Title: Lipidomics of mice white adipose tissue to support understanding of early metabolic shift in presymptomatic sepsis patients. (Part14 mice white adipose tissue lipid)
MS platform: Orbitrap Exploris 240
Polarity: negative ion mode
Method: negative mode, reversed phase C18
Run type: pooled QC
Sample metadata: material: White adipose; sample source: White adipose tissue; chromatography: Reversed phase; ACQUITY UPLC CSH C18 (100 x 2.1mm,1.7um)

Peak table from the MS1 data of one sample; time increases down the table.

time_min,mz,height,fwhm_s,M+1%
4.47,641.126,2.5e6,4,29
4.47,1116.211,1.8e6,4,86
4.47,1333.173,5.7e5,5,125
4.47,937.110,4.9e5,3,-
4.47,881.082,4.6e5,4,71
4.47,780.046,4.6e5,6,60
4.47,711.130,3.4e5,3,-
4.49,784.050,3.4e6,6,57
4.49,753.964,1.1e6,11,60
4.49,824.004,8.5e5,6,60
4.49,787.049,6.1e5,6,-
4.49,834.035,5.5e5,6,-
4.49,798.098,5.0e5,3,-
4.49,739.052,4.8e5,5,71
4.49,769.148,4.4e5,5,65
4.49,729.024,3.7e5,5,-
4.50,654.302,2.3e6,5,33
4.50,727.102,1.8e6,6,57
4.50,755.961,1.6e6,10,52
4.50,788.076,1.4e6,7,60
4.50,815.973,5.1e5,5,-
4.50,813.975,4.2e5,9,72
4.50,772.026,3.4e5,10,63
4.51,799.142,2.1e6,5,53
4.52,695.129,6.3e5,6,54
4.53,564.344,1.3e6,5,39
4.53,714.055,5.3e5,6,43
4.53,704.026,4.2e5,5,46
4.58,779.015,3.6e5,10,-
4.59,789.144,3.2e6,5,69
4.59,715.126,8.7e5,5,65
4.59,609.154,6.3e5,5,51
4.59,877.129,5.7e5,7,-
4.59,905.111,4.3e5,5,-
4.59,645.131,4.3e5,8,56
4.59,878.119,3.9e5,4,-
4.60,669.120,3.7e6,7,65
4.60,759.170,4.7e5,6,70
4.60,741.160,3.6e5,5,63
4.62,579.070,2.9e6,11,50
4.63,795.147,8.4e5,7,69
4.64,744.047,1.7e6,7,61
4.64,734.018,8.9e5,7,56
4.64,754.076,8.0e5,7,-
4.64,886.027,6.1e5,3,-
4.64,822.166,6.0e5,7,66
4.64,884.034,5.0e5,5,70
4.64,738.014,3.8e5,8,-
4.65,858.087,3.7e6,6,71
4.65,829.134,2.2e6,7,68
4.65,725.121,1.0e6,8,58
4.66,210.950,3.9e5,14,-
4.68,219.845,5.0e5,12,-
4.68,833.114,3.8e5,3,53
4.68,221.842,3.8e5,11,-
4.68,686.476,3.4e5,5,46
4.69,206.973,1.5e6,14,-
4.70,695.129,5.8e5,3,58
4.70,714.056,3.9e5,5,-
4.70,910.004,3.8e5,3,90
4.70,704.026,3.5e5,2,48
4.71,758.497,1.6e6,6,-
4.72,895.083,2.6e6,5,-
4.72,905.115,7.9e5,3,54
4.74,671.096,2.6e6,5,-
4.74,673.097,1.6e6,4,34
4.74,792.144,5.8e5,3,-
4.74,495.049,5.8e5,2,-
4.76,920.030,1.4e6,10,-
4.77,804.118,3.5e6,6,74
4.77,299.044,1.9e6,5,-
4.77,804.071,1.1e6,5,-
4.77,901.080,8.0e5,3,-
4.77,227.022,7.7e5,5,-
4.77,944.065,6.2e5,13,-
4.77,942.069,5.6e5,14,-
4.78,804.100,3.6e6,6,73
4.78,820.186,2.8e6,10,68
4.78,243.053,2.1e6,5,-
4.78,821.115,1.9e6,6,58
4.78,507.121,1.3e6,6,-
4.78,200.802,1.3e6,5,-
4.78,691.453,1.3e6,5,-
4.78,201.071,1.2e6,7,-
4.78,201.052,1.1e6,5,-
4.78,858.115,1.1e6,6,-
4.78,918.033,1.0e6,7,75
4.78,897.083,8.2e5,14,-
4.78,227.496,7.6e5,4,-
4.78,837.175,7.2e5,8,-
4.78,847.086,7.0e5,8,-
4.79,298.047,2.8e6,5,-
4.79,581.140,2.5e6,5,53
4.79,909.078,1.9e6,5,76
4.79,690.450,1.6e6,5,-
4.79,203.074,1.5e6,7,-
4.79,783.188,1.4e6,5,69
4.79,931.075,1.1e6,3,-
4.79,922.026,1.1e6,7,56
4.79,921.030,1.1e6,8,-
